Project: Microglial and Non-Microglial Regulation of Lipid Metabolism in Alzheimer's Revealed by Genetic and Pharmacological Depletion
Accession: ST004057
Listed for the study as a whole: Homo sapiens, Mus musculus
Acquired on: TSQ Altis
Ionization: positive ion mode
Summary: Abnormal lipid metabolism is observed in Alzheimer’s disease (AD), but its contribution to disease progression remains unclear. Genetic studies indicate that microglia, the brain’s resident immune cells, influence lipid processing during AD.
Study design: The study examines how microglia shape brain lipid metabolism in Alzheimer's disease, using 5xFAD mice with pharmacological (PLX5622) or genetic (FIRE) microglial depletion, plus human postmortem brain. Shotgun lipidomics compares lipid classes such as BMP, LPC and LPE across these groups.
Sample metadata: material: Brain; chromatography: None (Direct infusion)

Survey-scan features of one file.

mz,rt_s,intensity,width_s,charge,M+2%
974.9,29,3.6e5,10,-,-
801.5,30,5.6e5,23,-,-
591.5,30,5.3e5,8,-,-
622.4,30,5.3e5,11,-,-
896.6,30,5.1e5,283,-,-
752.9,30,5.0e5,6,-,-
771.3,30,4.8e5,7,-,-
717.7,30,4.5e5,4,-,-
915.9,30,4.4e5,16,-,-
824.8,30,4.4e5,8,-,-
582.2,30,4.3e5,24,-,-
874.4,30,4.0e5,16,-,-
718.7,30,3.8e5,5,-,-
927.3,30,3.7e5,3,-,-
895.1,30,3.7e5,3,-,-
892.2,30,3.6e5,8,-,-
996.6,30,5.8e5,5,-,-
900.6,30,4.9e5,27,-,-
952.4,30,4.8e5,7,-,-
864.6,30,4.5e5,27,-,-
663.9,30,4.4e5,5,-,-
753.9,30,4.3e5,4,-,-
899.3,30,4.2e5,9,-,-
887.7,30,3.7e5,24,-,-
994.8,30,3.5e5,9,-,-
678.2,31,5.6e5,11,-,-
846.7,31,5.5e5,23,-,-
710.5,31,5.5e5,7,-,-
690.8,31,5.1e5,7,-,-
684.7,31,4.7e5,5,-,-
865.8,31,4.5e5,6,-,-
872.4,31,4.1e5,6,-,-
646.8,31,3.9e5,5,-,-
542.0,31,3.8e5,3,-,-
923.0,31,3.7e5,9,-,-
854.8,31,5.0e5,4,-,-
584.2,31,4.9e5,23,-,-
510.6,31,4.8e5,8,-,-
893.6,31,4.5e5,3,-,-
931.8,32,8.6e5,37,-,-
